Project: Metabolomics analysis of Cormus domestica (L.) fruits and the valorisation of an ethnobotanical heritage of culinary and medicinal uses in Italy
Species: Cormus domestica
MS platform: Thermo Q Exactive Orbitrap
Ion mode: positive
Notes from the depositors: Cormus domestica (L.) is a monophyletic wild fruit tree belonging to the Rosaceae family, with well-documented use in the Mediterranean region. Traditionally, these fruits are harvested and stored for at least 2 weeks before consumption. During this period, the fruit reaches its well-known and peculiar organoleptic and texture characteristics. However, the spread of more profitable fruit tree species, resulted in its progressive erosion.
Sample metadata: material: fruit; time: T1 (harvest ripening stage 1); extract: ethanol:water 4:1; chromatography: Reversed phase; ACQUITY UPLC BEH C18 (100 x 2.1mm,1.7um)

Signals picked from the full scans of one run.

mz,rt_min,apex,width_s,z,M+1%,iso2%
241.1770,6.96,2.6e6,3,1,13,-
277.1408,6.96,2.5e6,4,1,18,-
313.1618,6.96,2.1e6,6,1,14,-
237.1483,6.97,1.3e6,5,-,-,-
129.0520,6.97,4.5e6,9,-,-,-
281.1723,6.98,9.9e5,4,-,-,-
309.1670,6.98,2.2e6,6,1,15,-
325.1619,6.98,1.3e6,8,1,19,-
311.1463,7.00,7.2e6,6,1,15,-
173.9847,7.00,3.1e6,9,-,-,-
369.1880,7.00,2.1e6,4,1,21,-
297.1671,7.00,1.9e6,6,1,15,-
162.9914,7.00,1.4e6,10,-,-,-
337.1618,7.00,1.1e6,4,-,-,-
253.1407,7.00,1.6e6,6,-,-,-
223.1299,7.00,1.6e6,10,-,-,-
334.2221,7.00,1.1e6,7,-,-,-
265.1772,7.01,1.5e6,3,-,-,-
453.2090,7.02,4.0e6,3,1,21,-
279.1565,7.02,3.0e6,5,1,16,-
427.2299,7.02,1.2e6,6,1,22,-
173.9847,7.04,3.1e6,2,-,-,-
261.2058,7.04,1.8e6,6,1,17,-
169.1223,7.04,1.1e6,41,-,-,-
565.8609,7.04,1.0e6,3,2,53,-
1040.7445,7.05,4.0e6,2,1,63,19
528.8587,7.05,2.5e6,3,2,69,-
234.1695,7.05,1.3e6,3,-,-,-
453.3432,7.05,1.2e6,2,3,45,-
236.1852,7.05,1.1e6,3,-,-,-
250.2010,7.06,8.9e6,4,1,13,-
145.1221,7.06,1.2e6,3,-,-,-
280.2116,7.06,9.6e5,3,-,-,-
289.0956,7.06,2.7e6,3,1,15,-
243.0990,7.06,2.5e6,3,1,10,-
98.9840,7.06,1.7e6,7,-,-,-
233.0910,7.07,1.5e6,5,-,-,-
173.9846,7.07,3.2e6,1,-,-,-
211.1090,7.07,1.1e6,5,1,25,-
183.1741,7.08,9.5e5,3,-,-,-
201.1846,7.09,1.2e6,3,-,-,-
241.1770,7.09,4.3e6,3,1,13,-
109.1010,7.09,1.9e6,11,-,-,-
283.1877,7.10,8.2e6,3,1,15,-
173.9847,7.10,3.3e6,6,-,-,-
115.0388,7.10,9.6e5,8,-,-,-
143.1065,7.10,9.5e5,6,-,-,-
311.1462,7.11,2.3e6,4,1,16,-
177.0882,7.11,1.3e6,4,-,-,-
425.2142,7.11,1.1e6,46,1,25,-
369.1880,7.13,2.1e6,7,1,20,-
265.1044,7.13,1.3e6,3,-,-,-
313.1619,7.13,2.1e6,5,1,14,-
321.1670,7.13,1.0e6,5,-,-,-
265.1408,7.15,1.9e6,4,1,14,-
263.1615,7.15,1.5e6,7,1,16,-
236.0712,7.17,2.7e6,3,1,10,-
241.1770,7.17,2.0e6,3,-,-,-
214.0893,7.17,3.8e6,5,1,9,-
265.1771,7.19,4.7e6,5,1,15,-
271.1301,7.19,1.2e6,3,-,-,-
249.1480,7.19,1.1e6,3,-,-,-
244.2057,7.19,4.2e6,3,1,17,-
283.1881,7.20,1.2e6,3,-,-,-
383.2036,7.21,1.8e6,5,1,23,-
162.9914,7.21,1.5e6,14,-,-,-
279.1565,7.22,8.1e6,3,1,15,-
277.1408,7.22,4.2e6,4,1,16,-
239.1639,7.22,2.9e6,3,1,16,-
385.1829,7.22,1.9e6,5,1,17,-
123.0802,7.22,4.6e6,4,1,8,-
439.2298,7.22,1.3e6,12,1,24,-
121.1010,7.22,1.2e6,16,-,-,-
311.1828,7.24,1.4e6,4,1,18,-
217.1432,7.24,5.2e6,3,1,12,-
173.9847,7.24,3.4e6,4,-,-,-
353.1932,7.24,1.7e6,3,1,18,-
203.1275,7.25,3.0e6,3,1,11,-
401.2142,7.28,2.2e6,4,1,18,-
265.1044,7.28,8.5e6,3,1,14,-
173.9847,7.28,3.4e6,3,-,-,-
113.0595,7.28,3.1e6,3,-,-,-
271.1901,7.28,1.2e6,8,-,-,-
469.2040,7.28,1.1e6,4,-,-,-
209.1507,7.29,2.0e6,3,1,14,-
327.1776,7.29,9.7e5,8,-,-,-
307.1513,7.30,2.4e6,7,1,17,-
334.2737,7.30,3.0e6,3,1,26,-
261.1459,7.30,2.0e6,3,1,14,-
144.1381,7.32,2.8e6,4,-,-,-
241.1406,7.32,4.0e6,4,1,13,-
187.1327,7.32,1.7e6,5,-,-,-
263.1616,7.32,1.4e6,5,-,-,-
367.1724,7.32,1.2e6,31,-,-,-
209.1144,7.33,2.8e6,5,1,11,-
162.9914,7.33,1.4e6,25,-,-,-
239.1623,7.34,2.3e6,5,1,13,-
293.1721,7.35,4.7e6,8,1,17,-
277.1408,7.35,2.1e6,4,1,16,-
223.1300,7.35,1.8e6,30,-,-,-
320.2945,7.36,8.9e6,5,1,22,2
265.1044,7.36,6.5e6,3,1,14,-
173.9847,7.37,3.5e6,5,-,-,-
443.2248,7.37,1.1e6,9,1,21,-
644.9510,7.38,1.6e6,3,2,80,-
337.1981,7.39,1.4e6,4,-,-,-
319.1876,7.39,1.0e6,4,1,18,-
195.0778,7.39,3.0e6,3,1,14,-
173.0959,7.39,1.0e6,3,-,-,-
381.1879,7.40,1.7e6,4,1,20,-
239.1249,7.40,1.5e6,4,-,-,-
265.1772,7.42,6.1e6,3,1,15,-
389.2505,7.44,1.6e6,6,1,23,-
203.1275,7.44,9.8e5,4,-,-,-
192.1380,7.45,1.7e6,3,-,-,-
191.1639,7.46,6.0e6,3,1,11,-
353.1931,7.46,2.2e6,3,1,19,-
173.9847,7.47,3.5e6,9,-,-,-
179.1037,7.47,2.2e6,3,-,-,-
236.2217,7.47,1.2e6,4,-,-,-
139.1115,7.47,1.8e6,5,-,-,-
251.1251,7.48,2.7e6,4,1,14,-
157.1221,7.48,1.3e6,4,-,-,-
241.1769,7.48,9.7e5,3,-,-,-
295.1514,7.49,2.2e6,4,1,15,-
293.1357,7.49,1.6e6,3,1,16,-
179.1067,7.50,9.7e5,3,-,-,-
701.4932,7.50,2.1e6,3,2,82,-
679.5113,7.50,1.3e6,3,2,74,-
690.5021,7.50,9.8e5,3,2,79,-
255.1564,7.51,1.7e6,5,-,-,-
281.1357,7.51,1.5e6,4,1,17,-
365.1930,7.51,1.3e6,7,1,21,-
319.1385,7.52,1.2e6,3,-,-,-
199.1690,7.52,1.1e6,4,-,-,-
320.2945,7.53,7.8e6,3,1,24,-
341.1204,7.53,3.8e6,3,1,16,-
237.1456,7.53,2.6e6,3,1,12,-
221.1507,7.53,1.5e6,4,-,-,-
275.1614,7.53,1.4e6,4,1,17,-
253.1795,7.53,1.1e6,5,1,16,-
369.1880,7.56,5.5e6,7,1,19,-
241.1406,7.56,2.3e6,4,-,-,-
265.1771,7.56,4.2e6,5,1,15,-
199.1300,7.57,1.7e6,5,-,-,-
263.1615,7.58,3.1e6,3,1,16,-
163.0387,7.58,3.8e6,3,1,10,-
181.0493,7.58,3.5e6,3,1,10,-
268.1540,7.58,1.4e6,3,-,-,-
281.1721,7.60,4.7e6,7,1,18,-
265.1407,7.60,1.3e6,4,-,-,-
736.0533,7.61,1.2e6,4,2,102,-
173.1646,7.61,1.3e6,3,-,-,-
758.0351,7.62,2.0e6,4,2,99,-
335.1825,7.63,1.5e6,7,-,-,-
197.1143,7.63,1.2e6,3,-,-,-
172.1693,7.64,1.3e6,3,-,-,-
261.1458,7.64,9.8e5,3,-,-,-
395.1673,7.65,1.9e6,3,1,18,-
320.2945,7.66,8.8e6,3,1,22,3
221.1144,7.66,1.2e6,3,-,-,-
239.1250,7.66,2.0e6,4,1,13,-
293.1357,7.66,1.4e6,3,-,-,-
447.2196,7.69,1.4e6,3,1,21,-
229.1796,7.71,3.2e6,3,1,15,-
814.5773,7.71,1.5e6,4,2,91,-
151.1479,7.72,4.2e6,3,1,11,-
169.1584,7.72,1.8e6,3,-,-,-
215.1639,7.72,1.5e6,4,-,-,-
528.7325,7.72,1.3e6,4,3,93,-
232.1904,7.72,9.9e5,3,-,-,-
337.1982,7.72,1.2e6,5,-,-,-
263.1615,7.74,2.3e6,3,1,17,-
186.2214,7.75,2.0e6,3,1,13,-
233.1508,7.75,1.1e6,3,-,-,-
244.2268,7.78,1.2e6,3,-,-,-
239.1613,7.78,3.2e6,3,1,12,-
566.4273,7.78,1.5e6,4,3,90,-
261.1459,7.78,1.2e6,6,-,-,-
197.1535,7.79,1.3e6,4,-,-,-
223.1690,7.79,2.3e6,3,1,14,-
241.1406,7.79,1.9e6,4,-,-,-
265.1771,7.79,1.2e6,4,-,-,-
588.4092,7.79,1.2e6,3,3,102,-
162.9914,7.80,1.5e6,6,-,-,-
255.1952,7.82,3.6e6,4,1,17,-
237.1846,7.82,1.3e6,5,-,-,-
539.2093,7.82,1.0e6,3,1,27,-
277.1772,7.82,7.9e6,4,1,16,-
325.1618,7.82,1.2e6,4,-,-,-
162.9914,7.84,1.4e6,6,-,-,-
172.2057,7.85,9.7e5,3,-,-,-
255.1588,7.85,2.0e6,3,1,17,-
277.1408,7.86,2.9e6,4,1,15,-
256.0457,7.86,1.7e6,3,-,-,-
604.1219,7.86,1.1e6,3,3,98,-
278.0278,7.87,1.9e6,3,-,-,-
267.1928,7.88,3.6e6,3,1,14,-
125.9861,7.90,4.4e6,66,-,-,-
266.1725,7.92,5.3e6,3,1,13,-
